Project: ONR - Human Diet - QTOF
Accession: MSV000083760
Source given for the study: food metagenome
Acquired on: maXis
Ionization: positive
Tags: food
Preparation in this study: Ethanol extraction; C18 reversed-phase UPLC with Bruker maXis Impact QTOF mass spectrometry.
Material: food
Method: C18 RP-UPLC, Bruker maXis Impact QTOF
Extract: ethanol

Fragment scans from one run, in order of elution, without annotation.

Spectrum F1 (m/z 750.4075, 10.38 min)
748.5309  6; 747.5339  13; 713.3786  4; 712.3859  17; 711.3812  60; 710.3855  47; 709.3815  100

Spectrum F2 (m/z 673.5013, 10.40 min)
673.5006  100; 671.4799  5; 670.4763  9; 653.4675  1; 652.4683  3; 577.5210  3; 576.5065  2; 575.5000  5; 573.4849  2; 533.3777  1; 395.2660  1; 394.2654  1; 392.2500  1; 391.2444  7; 340.2975  1; 339.2890  1; 337.2354  1; 336.2188  2; 335.2214  12; 313.2760  1; 263.2386  1; 149.1332  1; 98.0592  1

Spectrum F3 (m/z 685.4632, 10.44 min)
685.4614  100; 548.4727  28; 547.4711  83; 515.3781  8; 493.3889  4; 313.2730  5; 306.2847  4; 265.2530  4; 263.2368  5; 237.1073  5; 155.1062  5; 123.1158  10; 95.0859  9; 81.0707  4

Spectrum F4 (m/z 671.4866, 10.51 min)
671.4854  100; 669.4651  2; 669.4266  2; 577.5154  2; 575.5058  3; 389.2338  9; 339.2887  5; 334.2055  3; 333.2035  13; 284.8188  2; 123.1163  2; 123.0427  2; 109.1027  2

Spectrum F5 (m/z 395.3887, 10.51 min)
393.2066  67; 323.2604  82; 322.2530  68; 265.1023  38; 184.0774  31; 134.0960  100

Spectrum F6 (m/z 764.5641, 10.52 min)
764.5660  100; 762.5076  1; 761.5629  1; 627.5325  3; 483.3187  1; 458.2397  2; 457.2310  3; 426.2336  2; 341.3042  2; 337.2780  1; 313.2682  1; 284.8096  1; 267.2686  1; 195.0051  1; 184.0748  7; 120.9656  1

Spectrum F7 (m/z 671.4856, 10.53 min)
671.4860  100; 577.5165  2; 575.5045  3; 574.4949  1; 573.4941  2; 506.3947  1; 390.2396  2; 389.2323  3; 339.2905  2; 334.2084  2; 333.2043  13; 313.2722  2; 263.2485  1

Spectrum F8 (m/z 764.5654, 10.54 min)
764.5625  100; 762.5632  4; 762.5170  3; 627.5416  7; 458.2418  3; 457.2281  8; 429.3339  4; 341.3069  5; 337.2742  4; 184.0725  14

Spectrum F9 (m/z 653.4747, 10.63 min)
653.4756  100; 651.5187  59; 373.2370  7; 339.2873  2; 339.2477  2; 318.2171  3; 317.2091  23

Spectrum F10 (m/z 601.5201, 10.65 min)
601.5256  100; 599.4991  18; 599.4528  6; 599.3943  6; 543.4919  6; 263.2351  15; 165.0928  6; 147.1161  6; 137.1308  8; 135.1170  8; 133.1025  10; 123.1147  6; 121.1009  10; 107.0861  6

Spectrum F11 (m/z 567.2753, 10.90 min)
564.6094  3; 440.3522  8; 439.3514  41; 438.3470  100; 327.3368  7; 310.3108  22; 299.3064  5; 283.2841  5; 282.2782  20; 281.2961  8; 172.0498  8; 97.1015  3

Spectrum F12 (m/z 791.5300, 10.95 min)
791.5288  100; 789.5515  6; 616.4933  3; 615.4951  5; 605.5499  1; 536.2870  3; 535.2872  15; 521.3203  1; 512.2897  3; 511.2836  6; 491.3038  2; 457.2296  3; 337.2723  2; 263.2415  2; 184.0737  9; 137.1301  2

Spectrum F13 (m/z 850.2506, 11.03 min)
446.1220  4; 445.1225  12; 431.0847  10; 430.0862  14; 429.0878  19; 373.0963  10; 372.1020  12; 371.1019  38; 361.0237  5; 360.0311  6; 359.0296  19; 358.0696  6; 357.0707  17; 356.0693  34; 355.0700  100; 342.0176  7; 341.0176  15; 300.0623  6; 299.0626  18; 297.0828  8; 286.0075  5; 285.0099  14; 282.0525  4; 281.0508  20; 266.9966  8; 224.0644  5; 223.0650  19; 221.0833  4

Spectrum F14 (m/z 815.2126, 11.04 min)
623.0339  6; 622.0317  10; 429.0937  9; 416.0367  7; 415.0420  22; 360.0273  6; 359.0257  22; 357.0677  17; 356.0741  32; 355.0708  100; 344.9932  7; 342.0190  11; 341.0168  18; 301.0652  15; 300.0603  9; 299.0633  35; 285.0115  17; 282.0541  9; 281.0522  28; 266.9962  13; 240.0999  7; 239.0940  23; 222.0888  6; 221.0840  26; 167.0569  14; 149.0441  10; 147.0622  11; 73.0490  10

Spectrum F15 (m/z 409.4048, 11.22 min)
407.2142  18; 340.3574  100; 237.1131  16; 149.1293  14; 137.1335  13; 135.1153  17; 117.9586  14; 109.1024  19; 107.0847  17; 95.0858  14

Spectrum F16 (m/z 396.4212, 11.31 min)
396.4199  100; 394.3533  12; 340.3578  8; 223.0952  5; 130.1587  7; 95.0863  5

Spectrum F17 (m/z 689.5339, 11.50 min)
689.5327  100; 687.5524  5; 687.4321  5; 686.4395  13; 633.5034  8; 295.1530  4

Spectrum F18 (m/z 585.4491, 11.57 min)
585.4482  100; 583.2794  4; 582.3712  4; 582.2874  5; 529.3999  9; 123.0421  4

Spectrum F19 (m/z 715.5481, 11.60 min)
715.5491  100; 713.5093  2; 713.3528  2; 659.5261  2; 577.5231  2; 501.3439  1; 339.2841  2; 337.2722  1; 337.1641  1; 181.0828  1

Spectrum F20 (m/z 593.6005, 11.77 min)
593.5939  10; 591.3926  5; 338.3481  4; 328.3338  4; 327.3362  33; 311.3143  28; 310.3115  100; 309.3245  24; 237.1078  3

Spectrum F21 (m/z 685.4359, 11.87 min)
685.4357  100

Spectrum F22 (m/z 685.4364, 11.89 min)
685.4362  100

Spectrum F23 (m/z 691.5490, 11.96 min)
691.5489  100; 688.4431  2; 559.5157  2; 197.0794  2; 119.9544  2

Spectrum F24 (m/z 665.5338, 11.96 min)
665.5328  100; 663.5469  8; 663.4557  5; 662.5394  20; 608.3920  3; 607.3875  4; 552.3317  5; 551.3315  12; 496.2726  6; 495.2723  12; 439.2016  5; 380.2828  3; 311.2935  4; 136.0618  4

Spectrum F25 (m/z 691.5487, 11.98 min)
691.5469  100; 689.3779  2; 688.4464  3; 559.5233  2

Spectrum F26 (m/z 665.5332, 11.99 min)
665.5322  100; 663.5402  3; 663.4532  1; 662.5364  5; 608.3870  1; 607.3927  1; 552.3353  1; 551.3287  1; 496.2689  1; 495.2624  2; 439.2104  1; 383.1409  1; 380.2873  1; 379.2816  1; 337.1682  1; 311.2991  1; 117.9592  1; 115.9613  1

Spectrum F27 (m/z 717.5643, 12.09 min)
717.5640  100; 495.2715  2

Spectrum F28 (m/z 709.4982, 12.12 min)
663.4629  5; 643.5204  13; 642.5179  55; 641.5106  100; 90.9789  6

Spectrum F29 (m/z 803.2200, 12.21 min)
803.2173  100; 801.5217  4; 467.8148  4

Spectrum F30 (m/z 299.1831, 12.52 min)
299.1832  100; 253.1740  8

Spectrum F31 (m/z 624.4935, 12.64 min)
622.0286  100; 558.0171  4; 540.0057  13; 477.9910  5

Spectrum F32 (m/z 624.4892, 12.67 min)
622.0280  100; 558.0143  4; 540.0070  12; 477.9879  6

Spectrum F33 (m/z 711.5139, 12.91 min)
709.1596  4; 645.5288  12; 644.5298  50; 643.5251  100; 181.0817  5; 123.0389  4

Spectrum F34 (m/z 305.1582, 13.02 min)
305.1568  100; 303.3129  7; 303.1414  20; 167.9963  9

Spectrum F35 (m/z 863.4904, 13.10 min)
863.4923  100; 861.4796  2; 642.5128  3; 641.5123  10; 640.5004  2; 639.4941  6; 609.2568  2; 608.2503  3; 607.2505  11; 584.2493  2; 583.2496  7; 577.5104  1; 379.2841  3; 377.2689  3; 339.2910  2; 325.2147  1; 270.9842  2; 216.9240  1

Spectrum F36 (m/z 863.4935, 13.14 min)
863.4915  100; 861.4721  3; 860.5293  1; 747.4816  1; 675.6107  1; 642.5173  2; 641.5095  8; 640.5030  1; 639.4899  4; 608.2601  3; 607.2512  8; 605.2949  1; 600.5130  1; 599.4955  1; 585.2493  1; 584.2600  3; 583.2513  6; 577.5162  1; 576.5117  1; 377.2653  2; 339.2933  1; 329.0302  1; 283.0186  1; 270.9824  1; 226.9501  2; 216.9220  3; 207.9977  1; 188.0931  1

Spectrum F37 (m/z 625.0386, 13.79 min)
623.0318  18; 622.0288  100; 558.0170  3; 540.0059  11; 477.9893  4

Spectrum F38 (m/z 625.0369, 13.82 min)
623.0316  17; 622.0289  100; 558.0167  4; 540.0064  11; 477.9896  4
